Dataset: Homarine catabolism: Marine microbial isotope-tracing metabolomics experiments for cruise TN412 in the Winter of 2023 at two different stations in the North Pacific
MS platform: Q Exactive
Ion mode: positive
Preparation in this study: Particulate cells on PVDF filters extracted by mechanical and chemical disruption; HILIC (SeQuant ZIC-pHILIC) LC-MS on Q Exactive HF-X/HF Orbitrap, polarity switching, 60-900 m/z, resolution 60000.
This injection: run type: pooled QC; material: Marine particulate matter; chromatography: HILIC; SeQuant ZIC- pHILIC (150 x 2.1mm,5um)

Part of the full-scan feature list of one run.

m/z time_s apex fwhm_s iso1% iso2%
341.994 899 3.6e4 4 - -
164.136 899 3.1e4 7 - -
167.047 899 9.1e4 47 - -
207.073 899 3.7e4 58 - -
286.001 899 3.2e4 10 - -
284.004 900 1.2e5 6 - -
348.967 900 9.8e4 6 27 37
224.979 900 8.9e4 6 - -
285.005 900 3.9e4 5 - -
304.978 900 3.8e4 5 - -
286.967 900 3.6e4 5 - -
243.978 900 3.1e4 8 - -
386.931 901 6.1e4 5 - -
363.961 901 4.9e4 11 - -
260.001 903 1.7e5 28 - -
161.096 903 5.4e4 135 - -
96.081 903 5.2e4 87 - -
422.898 904 9.9e4 37 - -
205.001 904 7.5e4 29 - -
609.863 904 5.7e4 12 - -
60.058 904 5.5e4 73 - -
470.882 904 5.2e4 18 - -
395.951 904 4.6e4 19 - -
368.958 904 4.2e4 17 - -
235.951 904 3.7e4 25 - -
94.546 905 1.9e5 99 - -
535.507 905 1.1e5 14 47 -
584.914 905 8.2e4 15 - -
700.859 905 6.1e4 21 - -
135.102 905 5.5e4 33 - -
367.971 905 4.6e4 13 - -
497.867 905 3.6e4 28 - -
123.117 905 3.4e4 7 - -
95.044 906 2.7e5 119 - -
448.900 906 2.1e5 16 - -
292.942 906 2.0e5 22 - -
249.020 906 1.1e5 13 - -
690.972 906 8.2e4 12 - -
252.977 906 8.1e4 19 - -
596.897 906 7.6e4 13 - -
